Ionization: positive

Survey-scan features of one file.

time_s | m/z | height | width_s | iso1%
908 | 401.204 | 1.7e2 | 7 | 55
908 | 729.466 | 9.9e1 | 4 | -
908 | 402.205 | 9.4e1 | 6 | 47
908 | 313.274 | 8.5e1 | 8 | -
908 | 425.378 | 6.6e1 | 15 | -
908 | 397.164 | 6.2e1 | 7 | -
908 | 812.425 | 6.2e1 | 7 | -
908 | 683.434 | 5.6e1 | 3 | -
908 | 813.429 | 5.2e1 | 6 | -
908 | 744.478 | 5.1e1 | 5 | -
908 | 759.440 | 2.4e2 | 5 | 44
908 | 709.480 | 1.8e2 | 10 | 51
908 | 719.417 | 1.3e2 | 4 | -
908 | 754.490 | 1.1e2 | 6 | -
908 | 539.374 | 1.0e2 | 6 | -
908 | 791.484 | 7.7e1 | 6 | -
908 | 748.493 | 7.6e1 | 4 | -
908 | 517.362 | 5.6e1 | 4 | -
908 | 743.476 | 5.6e1 | 4 | -
908 | 229.145 | 4.9e1 | 11 | -
909 | 753.406 | 8.7e1 | 2 | -
909 | 701.448 | 8.5e1 | 8 | -
909 | 273.260 | 7.5e1 | 7 | -
909 | 871.416 | 7.5e1 | 5 | -
909 | 692.436 | 6.6e1 | 3 | -
909 | 263.242 | 6.0e1 | 5 | -
909 | 723.427 | 5.8e1 | 7 | -
909 | 673.444 | 5.5e1 | 6 | -
909 | 101.010 | 5.1e1 | 34 | -
909 | 775.411 | 8.5e1 | 4 | -
909 | 771.504 | 7.2e1 | 9 | -
909 | 665.404 | 5.3e1 | 5 | -
909 | 417.302 | 5.2e1 | 8 | -
910 | 685.284 | 1.7e2 | 7 | 69
910 | 487.228 | 1.1e2 | 12 | 25
910 | 628.498 | 7.4e1 | 5 | -
910 | 649.417 | 5.7e1 | 5 | -
910 | 757.470 | 5.6e1 | 3 | -
910 | 497.246 | 5.1e1 | 11 | -
910 | 515.367 | 4.7e1 | 8 | -
